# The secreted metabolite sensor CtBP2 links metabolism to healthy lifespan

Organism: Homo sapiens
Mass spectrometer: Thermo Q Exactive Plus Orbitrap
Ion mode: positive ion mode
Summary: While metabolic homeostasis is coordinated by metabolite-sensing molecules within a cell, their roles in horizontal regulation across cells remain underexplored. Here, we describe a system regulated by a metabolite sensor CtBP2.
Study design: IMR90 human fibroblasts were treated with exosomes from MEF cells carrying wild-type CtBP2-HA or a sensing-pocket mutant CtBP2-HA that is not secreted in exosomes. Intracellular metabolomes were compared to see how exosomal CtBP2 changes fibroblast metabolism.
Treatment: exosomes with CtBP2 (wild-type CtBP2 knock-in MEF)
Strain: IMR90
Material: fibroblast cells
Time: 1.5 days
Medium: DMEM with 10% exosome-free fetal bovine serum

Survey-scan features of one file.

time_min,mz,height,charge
7.24,195.846,3.2e4,-
7.24,301.186,2.2e4,2
7.25,203.177,9.5e4,1
7.25,319.258,7.7e4,1
7.25,85.064,4.1e4,-
7.25,102.091,3.8e4,-
7.25,62.060,3.0e4,-
7.25,439.329,2.6e4,1
7.25,202.488,1.4e4,-
7.25,163.976,1.2e4,-
7.25,180.086,1.2e4,-
7.26,132.958,6.3e4,-
7.26,202.189,2.8e4,-
7.26,208.825,2.8e4,-
7.26,205.118,2.8e4,-
7.26,200.165,1.9e4,1
7.26,205.187,1.5e4,-
7.26,162.969,1.2e4,-
7.26,196.097,1.2e4,-
7.27,74.060,1.9e4,-
7.28,323.144,1.3e4,-
7.28,329.642,3.0e4,2
7.28,329.163,2.5e4,2
7.28,137.029,1.4e4,-
7.30,309.165,2.3e4,1
7.30,644.011,1.4e4,-
7.32,132.077,8.8e4,-
7.32,330.134,3.2e4,-
7.32,337.644,1.3e4,-
7.34,631.614,1.9e4,2
7.34,631.364,1.5e4,2
7.34,115.075,1.5e4,-
7.35,301.623,1.2e5,2
7.35,187.108,8.6e4,1
7.35,69.113,4.4e4,-
7.35,336.650,1.3e4,2
7.36,175.108,4.3e4,1
7.36,167.013,3.1e4,-
7.36,189.087,1.9e4,-
7.36,315.676,1.6e4,2
7.36,141.091,1.3e4,-
7.37,194.102,9.6e4,1
7.37,190.082,5.8e4,1
7.37,286.090,1.8e4,2
7.37,502.262,1.4e4,2
7.37,502.513,1.2e4,-
7.38,228.098,5.6e4,1
7.38,112.050,2.5e4,-
7.40,213.123,3.5e4,-
7.40,200.164,1.2e4,-
7.41,132.077,1.5e5,-
7.41,659.984,1.1e5,1
7.41,289.212,9.2e4,1
7.41,76.039,5.7e4,-
7.41,137.029,2.7e4,1
7.41,673.276,1.9e4,1
7.41,204.123,1.9e4,-
7.41,194.117,1.8e4,-
7.41,175.119,1.6e4,-
7.41,104.107,1.2e4,-
7.41,162.112,1.2e4,-
7.41,168.979,5.3e4,-
7.41,323.181,4.9e4,2
7.41,181.987,3.6e4,-
7.41,146.068,3.0e4,-
7.41,216.196,2.7e4,-
7.41,180.979,1.4e4,-
7.41,292.127,1.3e4,-
7.41,182.995,1.2e4,-
7.42,136.953,1.6e4,-
7.43,330.134,1.3e5,2
7.43,659.261,1.4e4,1
7.43,141.091,1.4e4,-
7.43,216.159,1.3e4,-
7.44,228.196,1.6e4,1
7.45,255.097,2.8e4,1
7.46,229.191,9.1e4,1
7.46,190.082,7.6e4,1
7.46,203.139,2.2e4,-
7.46,229.154,1.8e4,1
7.46,186.112,1.2e4,-
7.47,337.171,1.5e4,-
7.47,246.079,1.2e4,-
7.47,354.152,1.4e4,2
7.48,332.692,3.7e4,2
7.49,351.200,2.9e4,2
7.51,244.202,1.1e5,1
7.51,364.663,1.2e4,-
7.52,386.713,1.3e5,2
7.52,522.221,4.5e4,3
7.53,104.071,7.7e4,-
7.53,301.248,1.5e4,-
7.54,378.168,2.8e4,2
7.54,101.060,1.3e4,-
7.54,219.134,1.2e4,-
7.55,244.611,6.9e4,-
7.56,278.105,2.8e4,-
7.56,264.090,1.8e4,-
7.57,115.578,5.6e4,-
7.57,85.028,4.0e4,-
7.57,230.211,3.5e4,1
7.57,127.039,3.4e4,-
7.57,139.083,1.9e4,-
7.57,112.050,1.7e4,-
7.58,381.200,8.2e4,2
7.58,97.028,1.5e4,-
7.58,99.044,1.2e4,-
7.59,85.028,7.8e4,-
7.59,91.039,2.9e4,-
7.59,264.623,1.3e4,2
7.60,163.084,2.2e4,2
7.60,163.060,1.8e4,-
7.60,229.123,1.4e4,-
7.60,203.102,6.9e4,1
7.60,377.689,2.4e4,2
7.60,254.161,1.7e4,-
7.60,245.118,1.2e4,2
7.63,378.660,4.2e4,2
7.63,244.154,4.0e4,1
7.64,215.128,2.2e4,-
7.64,230.113,1.8e4,-
7.65,385.668,4.7e4,2
7.65,241.154,4.7e4,1
7.65,644.010,1.4e4,-
7.65,141.091,1.3e4,1
7.66,191.102,1.0e5,1
7.66,204.196,1.3e4,-
7.67,193.082,1.3e5,1
7.67,69.113,4.2e4,-
7.67,234.170,1.8e4,-
7.67,113.060,1.2e4,-
7.67,218.211,1.1e5,1
7.67,204.098,9.3e4,1
7.67,224.128,3.0e4,1
7.67,205.073,2.8e4,2
7.67,391.283,2.3e4,-
7.68,84.960,3.4e4,-
7.69,228.232,7.4e4,1
7.69,365.137,5.5e4,1
7.69,504.585,2.8e4,3
7.69,217.154,2.4e4,1
7.70,248.149,7.0e4,1
7.71,258.206,2.1e4,-
7.71,393.665,1.4e4,-
7.72,141.091,1.4e4,-
7.72,113.060,1.2e4,-
7.73,258.108,1.4e4,-
7.73,215.139,4.6e4,1
7.73,413.190,2.1e4,2
7.73,201.112,1.6e4,-
7.74,381.124,6.2e4,1
7.74,812.086,1.4e4,1
7.75,192.069,1.3e5,1
7.75,134.045,5.3e4,1
7.75,173.055,1.6e4,-
7.75,240.608,1.5e4,-
7.76,395.140,2.8e4,-
7.77,218.113,5.9e4,1
7.77,217.118,5.8e4,1
7.77,157.086,1.2e4,-
7.78,230.113,3.1e4,1
7.78,409.156,2.8e4,-
7.78,826.103,1.6e4,-
7.78,148.060,1.5e4,-
7.78,378.660,1.4e4,2
7.78,84.044,1.2e4,-
7.79,282.119,6.6e4,1
7.79,187.071,5.2e4,1
7.79,220.093,3.4e4,1
7.79,427.149,2.7e4,1
7.79,206.079,1.2e4,-
7.79,258.206,1.1e5,1
7.79,134.027,5.1e4,-
7.79,231.170,1.4e4,-
7.80,88.022,5.2e4,-
7.80,224.071,5.2e4,-
7.80,224.074,4.3e4,-
7.80,118.100,2.7e4,-
7.80,230.785,1.2e4,-
7.81,445.141,8.9e4,-
7.81,207.097,5.4e4,-
7.81,246.108,5.3e4,1
7.81,260.185,3.3e4,-
7.81,252.180,1.6e4,-
7.81,288.180,1.4e4,-
7.82,115.243,5.9e4,-
7.82,178.089,2.1e4,-
7.82,118.333,1.6e4,-
7.82,520.311,1.2e4,-
7.83,156.042,5.8e4,-
7.83,257.147,4.8e4,-
7.83,140.068,4.6e4,-
7.83,306.191,2.8e4,-
7.83,261.030,2.3e4,-
7.83,245.056,2.0e4,-
7.83,117.840,1.8e4,-
7.83,209.059,1.3e4,-
7.84,205.118,9.0e4,1
7.84,132.958,8.5e4,-
7.84,406.163,2.8e4,-
